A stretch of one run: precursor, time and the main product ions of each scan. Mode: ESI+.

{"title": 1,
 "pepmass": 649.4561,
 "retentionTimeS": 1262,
 "mz_values": [115.0865, 309.2792, 311.2949, 615.4224, 649.4576],
 "intensity_values": [1, 1, 1, 1, 100]}

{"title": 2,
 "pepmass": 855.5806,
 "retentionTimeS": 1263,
 "mz_values": [824.5559, 825.0554, 825.5577, 855.5804],
 "intensity_values": [7, 4, 1, 100]}

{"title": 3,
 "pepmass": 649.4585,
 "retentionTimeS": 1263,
 "mz_values": [309.2788, 311.2949, 615.4244, 649.4584],
 "intensity_values": [1, 1, 1, 100]}

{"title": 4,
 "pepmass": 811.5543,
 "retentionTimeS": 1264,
 "mz_values": [195.0032, 309.2790, 575.5045, 811.5548],
 "intensity_values": [5, 2, 1, 100]}

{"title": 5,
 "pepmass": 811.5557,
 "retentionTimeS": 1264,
 "mz_values": [182.0583, 195.0041, 240.1006, 309.2804, 575.5027, 811.5542],
 "intensity_values": [2, 4, 2, 2, 1, 100]}

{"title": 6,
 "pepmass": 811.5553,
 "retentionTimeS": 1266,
 "mz_values": [182.0581, 195.0031, 240.1003, 747.5218, 811.5524],
 "intensity_values": [2, 6, 2, 3, 100]}

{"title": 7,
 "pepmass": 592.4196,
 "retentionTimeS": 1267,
 "mz_values": [250.1415, 251.1448, 365.2664, 366.2699, 420.2722, 421.2767, 592.4182],
 "intensity_values": [10, 2, 6, 1, 12, 3, 100]}

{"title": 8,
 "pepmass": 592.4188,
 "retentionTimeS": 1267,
 "mz_values": [250.1418, 251.1449, 365.2669, 366.2692, 420.2722, 421.2761, 422.2770, 592.4185],
 "intensity_values": [13, 1, 6, 1, 12, 4, 1, 100]}

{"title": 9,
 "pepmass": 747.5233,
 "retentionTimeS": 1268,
 "mz_values": [70.0651, 115.0871, 272.1237, 614.4006, 729.5760, 730.5813, 745.5090, 747.5226],
 "intensity_values": [1, 1, 1, 2, 1, 1, 2, 100]}

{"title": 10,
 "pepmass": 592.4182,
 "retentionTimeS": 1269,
 "mz_values": [250.1419, 251.1447, 365.2673, 366.2705, 420.2730, 421.2762, 592.4188],
 "intensity_values": [13, 2, 7, 1, 12, 3, 100]}

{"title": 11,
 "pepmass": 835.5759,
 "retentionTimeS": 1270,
 "mz_values": [204.0401, 551.3062, 702.4719, 778.5347, 833.0404, 833.5563, 835.5752],
 "intensity_values": [1, 1, 1, 1, 1, 2, 100]}

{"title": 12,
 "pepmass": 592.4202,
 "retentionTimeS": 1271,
 "mz_values": [250.1420, 251.1452, 365.2674, 366.2701, 420.2727, 421.2768, 592.4188],
 "intensity_values": [12, 1, 6, 2, 11, 3, 100]}

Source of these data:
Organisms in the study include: Alphaproteobacteria, Gammaproteobacteria, Epsilonproteobacteria, Rubrobacteridae
Mass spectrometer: maXis
Extract: acetone extract of biomass
Method: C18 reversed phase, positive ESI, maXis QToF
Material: bacterial cells
Study: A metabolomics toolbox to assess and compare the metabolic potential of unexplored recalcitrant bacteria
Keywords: recalcitrant bacteria, marine bacteria, soil bacteria, novel bacteria species
